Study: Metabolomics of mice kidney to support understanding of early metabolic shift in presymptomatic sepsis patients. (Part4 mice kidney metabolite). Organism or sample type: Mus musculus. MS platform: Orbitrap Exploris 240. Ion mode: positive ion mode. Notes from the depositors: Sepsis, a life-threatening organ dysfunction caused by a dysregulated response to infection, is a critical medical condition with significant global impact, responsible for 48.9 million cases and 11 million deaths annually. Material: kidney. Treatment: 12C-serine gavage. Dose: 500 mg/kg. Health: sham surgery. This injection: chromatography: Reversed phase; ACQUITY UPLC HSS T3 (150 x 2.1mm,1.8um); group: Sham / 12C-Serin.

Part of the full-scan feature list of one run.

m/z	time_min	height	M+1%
619.855	7.60	1.0e6	-
619.688	7.60	9.5e5	-
159.065	7.60	7.9e5	-
878.553	7.61	1.6e6	54
878.852	7.61	1.6e6	-
799.140	7.61	1.6e6	-
732.379	7.61	1.4e6	-
798.683	7.61	1.4e6	-
878.454	7.61	1.3e6	137
732.544	7.61	1.2e6	-
799.321	7.61	1.0e6	-
207.138	7.61	6.9e5	-
203.128	7.62	1.3e6	-
703.750	7.62	9.8e5	-
225.110	7.62	5.7e5	-
181.122	7.63	8.5e5	-
314.850	7.63	3.1e5	-
549.343	7.65	5.8e5	-
819.652	7.66	1.8e6	71
381.254	7.66	1.1e6	-
883.740	7.66	2.8e5	-
205.143	7.67	1.2e6	-
223.133	7.67	7.8e5	-
186.149	7.67	5.1e5	-
201.149	7.67	2.9e5	-
337.116	7.68	8.3e5	-
315.134	7.68	6.9e5	-
163.075	7.69	1.0e6	-
384.296	7.69	9.7e5	-
708.422	7.69	8.9e5	-
367.269	7.69	6.6e5	-
163.133	7.69	2.9e5	-
259.238	7.71	1.5e6	-
164.984	7.71	2.5e5	-
217.122	7.72	1.6e6	-
251.128	7.72	6.0e5	-
360.324	7.72	3.4e5	-
209.154	7.72	2.6e5	-
299.062	7.73	1.1e6	-
233.117	7.73	5.7e5	-
378.212	7.74	1.3e6	-
495.224	7.74	1.1e6	-
149.023	7.76	1.5e6	-
242.212	7.76	1.1e6	-
113.060	7.76	8.5e5	-
742.881	7.76	3.2e5	-
810.326	7.77	1.8e6	-
177.055	7.77	1.3e6	-
298.178	7.77	1.3e6	-
243.195	7.77	1.3e6	-
810.967	7.77	1.2e6	-
891.861	7.77	1.0e6	-
249.148	7.77	9.5e5	-
891.958	7.77	8.8e5	-
743.133	7.77	8.8e5	-
227.212	7.77	8.5e5	-
892.059	7.77	7.4e5	-
235.133	7.77	7.1e5	-
95.085	7.77	6.2e5	-
742.966	7.77	5.7e5	-
815.321	7.77	5.5e5	-
163.977	7.77	4.9e5	-
90.977	7.77	3.8e5	-
169.122	7.77	2.8e5	-
891.258	7.78	1.6e6	114
109.101	7.78	1.5e6	-
810.874	7.78	1.2e6	-
891.156	7.78	8.8e5	-
811.053	7.78	6.4e5	-
241.178	7.79	6.7e5	-
617.357	7.79	4.2e5	-
255.159	7.79	4.0e5	-
217.143	7.80	3.1e5	-
195.138	7.81	3.5e5	-
346.223	7.82	7.8e5	-
175.112	7.82	7.1e5	-
191.164	7.82	4.9e5	-
219.138	7.82	3.8e5	-
187.126	7.82	2.3e5	-
269.175	7.82	2.1e5	-
448.218	7.83	1.8e6	-
183.138	7.83	2.6e5	-
123.117	7.83	2.4e5	-
372.244	7.83	2.0e5	-
170.154	7.84	7.3e5	-
237.157	7.84	6.0e5	-
241.141	7.84	5.1e5	-
215.164	7.84	4.2e5	-
201.149	7.84	3.2e5	-
265.104	7.85	1.0e6	-
308.171	7.85	5.6e5	-
81.070	7.85	5.1e5	-
237.147	7.85	5.1e5	-
100.076	7.85	3.4e5	-
137.132	7.85	3.3e5	-
197.154	7.87	2.9e5	-
264.873	7.87	2.8e5	-
185.117	7.87	2.2e5	-
102.091	7.88	3.1e5	-
174.992	7.89	1.5e6	-
534.255	7.89	1.0e6	-
348.990	7.89	6.8e5	-
254.994	7.89	6.6e5	-
350.987	7.89	6.6e5	-
176.989	7.89	4.6e5	-
98.984	7.89	4.2e5	-
450.825	7.89	2.0e5	-
244.206	7.90	3.5e5	-
398.241	7.91	3.8e5	-
266.139	7.93	9.9e5	-
202.180	7.93	7.1e5	-
248.128	7.93	2.6e5	-
226.141	7.93	1.6e5	-
242.211	7.94	4.1e5	-
269.174	7.94	1.8e5	-
169.086	7.94	1.7e5	-
620.292	7.95	7.3e5	-
183.174	7.96	1.7e5	-
225.149	7.98	1.4e6	-
396.275	7.98	3.1e5	-
203.128	7.98	2.9e5	-
81.070	7.99	1.2e6	-
139.148	7.99	1.2e6	-
177.127	7.99	8.9e5	-
179.107	7.99	6.5e5	-
135.080	7.99	5.5e5	-
309.204	7.99	5.5e5	-
97.101	7.99	5.4e5	-
277.179	7.99	3.3e5	-
427.317	7.99	3.1e5	-
187.148	7.99	3.1e5	-
223.169	7.99	3.0e5	-
205.159	7.99	2.8e5	-
209.154	8.01	1.1e6	-
171.138	8.01	5.2e5	-
213.149	8.01	2.7e5	-
139.112	8.01	1.6e5	-
225.196	8.02	1.3e6	-
228.269	8.02	7.6e5	-
376.298	8.02	6.5e5	-
267.195	8.02	2.9e5	-
285.206	8.02	2.8e5	-
369.384	8.02	2.8e5	-
213.185	8.02	2.3e5	-
181.122	8.02	2.2e5	-
339.214	8.02	2.0e5	-
295.190	8.03	4.4e5	-
297.243	8.03	2.2e5	-
198.185	8.04	6.5e5	-
299.062	8.04	2.8e5	-
238.142	8.04	2.4e5	-
287.233	8.04	1.9e5	-
173.078	8.04	1.7e5	-
116.107	8.04	1.7e5	-
288.290	8.06	8.8e5	22
227.201	8.06	7.5e5	-
700.730	8.06	3.5e5	111
384.275	8.06	3.0e5	-
341.305	8.06	2.2e5	-
210.185	8.06	2.1e5	-
194.115	8.06	1.9e5	-
319.175	8.07	3.6e5	-
196.170	8.07	1.7e5	-
222.112	8.07	1.7e5	-
249.206	8.08	1.5e6	14
302.269	8.08	1.3e6	-
381.298	8.08	9.5e5	26
437.194	8.08	6.6e5	-
119.086	8.08	5.5e5	-
446.254	8.08	5.4e5	-
184.170	8.08	3.7e5	-
173.154	8.08	3.2e5	-
271.188	8.08	2.9e5	-
251.173	8.08	2.7e5	-
817.924	8.08	1.9e5	-
255.158	8.08	1.8e5	-
115.112	8.08	1.7e5	-
219.138	8.10	9.0e5	-
616.177	8.10	5.5e5	-
698.264	8.10	2.9e5	-
359.316	8.11	4.1e5	-
254.211	8.11	4.1e5	-
225.091	8.11	3.0e5	-
258.279	8.11	1.6e5	-
230.248	8.12	7.0e5	-
217.122	8.12	4.6e5	-
214.253	8.12	4.6e5	-
283.188	8.12	3.0e5	-
193.159	8.12	2.0e5	-
331.217	8.13	3.1e5	-
243.195	8.13	1.9e5	-
189.112	8.14	7.9e5	-
129.055	8.14	6.8e5	-
430.347	8.14	5.2e5	-
143.070	8.14	3.7e5	-
253.180	8.14	3.7e5	-
111.044	8.14	3.1e5	-
377.301	8.14	2.5e5	-
244.191	8.14	2.4e5	-
209.154	8.15	1.5e6	15
249.146	8.15	8.4e5	-
135.117	8.15	4.0e5	-
177.127	8.15	4.0e5	-
253.141	8.15	3.2e5	-
219.174	8.15	3.0e5	-
149.132	8.15	2.6e5	-
200.237	8.15	2.5e5	-
221.117	8.16	1.3e6	-
278.209	8.16	1.2e6	-
277.180	8.16	1.0e6	-
290.269	8.16	1.0e6	-
135.080	8.16	1.0e6	-
310.235	8.16	8.5e5	-
149.096	8.16	5.6e5	-
201.127	8.16	3.9e5	-
294.206	8.16	3.5e5	-
149.060	8.16	2.8e5	-
239.200	8.16	2.0e5	-
387.193	8.17	4.0e5	-
182.009	8.18	2.0e5	-
269.211	8.19	1.6e5	-
347.126	8.22	1.2e6	21
311.128	8.22	5.2e5	-
130.159	8.22	2.6e5	-
356.186	8.22	2.4e5	-
223.075	8.23	3.4e5	-
363.099	8.23	2.1e5	-
358.223	8.23	1.8e5	-
217.162	8.23	1.7e5	-
230.248	8.24	4.5e5	-
89.060	8.24	3.9e5	-
129.127	8.24	3.4e5	-
177.055	8.25	7.3e5	-
163.039	8.25	4.8e5	-
203.143	8.25	4.4e5	-
251.127	8.25	4.2e5	-
217.143	8.25	2.1e5	-
579.362	8.26	1.7e6	-
645.401	8.26	9.3e5	-
111.117	8.26	9.2e5	-
239.162	8.26	9.1e5	-
623.890	8.26	8.2e5	-
263.082	8.26	5.2e5	-
513.322	8.27	1.7e6	60
535.837	8.27	1.2e6	-
229.143	8.27	9.0e5	-
304.300	8.27	7.9e5	-
99.008	8.27	4.3e5	-
343.209	8.27	2.7e5	-
226.952	8.27	2.3e5	-
245.100	8.27	2.2e5	-
288.253	8.28	1.4e6	18
491.309	8.28	1.4e6	55
315.093	8.28	1.2e6	-
337.075	8.28	1.0e6	-
224.063	8.28	7.4e5	-
332.120	8.28	6.8e5	-
447.283	8.28	6.7e5	-
299.062	8.28	6.7e5	-
225.060	8.28	6.5e5	-
298.082	8.28	5.3e5	-
430.888	8.28	4.3e5	-
876.532	8.28	3.6e5	-
299.078	8.28	3.4e5	-
432.885	8.28	3.2e5	-
452.870	8.28	2.9e5	-
454.867	8.28	1.8e5	-
288.290	8.29	1.6e6	17
268.227	8.29	6.3e5	-
700.427	8.29	5.0e5	-
788.481	8.29	4.8e5	-
87.077	8.29	2.7e5	-
290.209	8.29	2.0e5	-
243.195	8.29	1.9e5	-
656.401	8.30	4.2e5	-
831.238	8.30	2.1e5	-
830.985	8.30	1.7e5	-
415.212	8.30	1.6e5	-
325.201	8.32	5.5e5	-
567.364	8.32	2.7e5	-
711.440	8.32	2.0e5	-
667.414	8.33	7.7e5	68
689.428	8.33	4.6e5	75
185.154	8.33	4.6e5	-
167.143	8.33	3.0e5	-
267.157	8.33	2.1e5	-
645.401	8.34	1.5e6	70
304.894	8.34	4.6e5	-
337.272	8.34	3.6e5	-
149.132	8.34	2.1e5	-
723.934	8.34	1.6e5	-
249.183	8.35	1.3e6	18
191.179	8.35	1.0e6	-
209.190	8.35	1.0e6	-
310.201	8.35	6.7e5	-
135.117	8.35	5.1e5	-
153.127	8.35	4.0e5	-
315.157	8.35	2.9e5	-
265.180	8.35	1.9e5	-
265.157	8.35	1.9e5	-
221.117	8.36	4.9e5	-
382.837	8.36	2.6e5	-
237.185	8.36	2.4e5	-
281.247	8.36	1.6e5	-
425.270	8.37	1.2e6	57
294.206	8.37	1.0e6	24
876.532	8.37	9.6e5	44
920.558	8.37	5.7e5	46
272.258	8.37	3.3e5	-
307.248	8.37	2.5e5	-
460.781	8.37	2.1e5	-
744.453	8.38	1.8e6	46
788.480	8.38	1.6e6	47
231.159	8.38	1.4e6	-
832.506	8.38	1.3e6	40
175.096	8.38	7.1e5	-
403.257	8.38	6.9e5	47
269.173	8.38	4.7e5	-
211.169	8.38	4.3e5	-
101.023	8.38	4.2e5	-
119.034	8.38	4.2e5	-
253.141	8.38	2.5e5	-
416.756	8.38	2.2e5	-
115.039	8.38	2.2e5	-
157.086	8.38	1.9e5	-
612.375	8.39	1.6e6	38
568.348	8.39	1.3e6	28
524.322	8.39	9.6e5	34
480.296	8.39	7.4e5	22
436.270	8.39	4.1e5	-
309.206	8.40	1.8e6	-
682.291	8.40	5.3e5	-
367.257	8.41	4.2e5	-
239.164	8.44	1.7e6	15
189.073	8.44	1.4e6	-
256.191	8.44	3.8e5	-
330.228	8.44	3.8e5	-
165.091	8.44	2.3e5	-
86.060	8.44	2.3e5	-
205.159	8.45	9.6e5	-
183.102	8.45	4.6e5	-
135.080	8.45	4.2e5	-
368.301	8.45	3.8e5	-
265.180	8.45	2.2e5	-
198.185	8.46	1.2e6	-
310.201	8.46	8.1e5	-
315.157	8.46	2.0e5	-
301.249	8.47	5.7e5	-
289.194	8.47	2.2e5	-
291.196	8.48	9.5e5	-
331.188	8.48	8.9e5	-
165.055	8.48	3.7e5	-
253.143	8.48	3.2e5	-
197.081	8.48	2.7e5	-
307.248	8.48	2.0e5	-
365.278	8.50	7.4e5	-
240.232	8.50	3.3e5	-
293.175	8.50	1.6e5	-
186.185	8.51	3.4e5	-
203.107	8.52	1.7e6	14
221.117	8.52	1.3e6	12
280.248	8.52	6.9e5	-
238.144	8.52	6.2e5	-
263.222	8.52	4.8e5	-
294.206	8.52	3.8e5	-
315.136	8.52	3.5e5	-
320.243	8.53	3.3e5	-
230.211	8.55	3.6e5	-
367.246	8.55	1.8e5	-
594.397	8.56	1.9e5	-
253.215	8.57	2.0e5	-
241.216	8.61	1.7e5	-
235.169	8.62	1.2e6	14
256.300	8.62	7.4e5	22
247.167	8.64	1.8e5	-
337.246	8.65	1.7e5	-
267.157	8.67	7.9e5	-
87.044	8.67	5.4e5	-
101.060	8.67	3.3e5	-
189.112	8.68	6.0e5	-
129.055	8.68	5.6e5	-
316.321	8.68	2.5e5	-
297.204	8.69	6.1e5	18
337.235	8.70	4.8e5	-
297.243	8.70	4.8e5	-
332.280	8.70	4.7e5	-
279.232	8.70	4.3e5	-
315.253	8.70	3.9e5	-
315.264	8.71	7.0e5	19
382.295	8.71	4.0e5	-
181.159	8.71	1.7e5	-
353.266	8.73	3.2e5	-
288.253	8.74	5.2e5	-
186.185	8.74	2.2e5	-
310.235	8.74	2.0e5	-
219.174	8.76	4.9e5	-
212.201	8.76	4.6e5	-
279.204	8.76	3.7e5	-
98.984	8.76	3.5e5	-
177.127	8.76	3.2e5	-
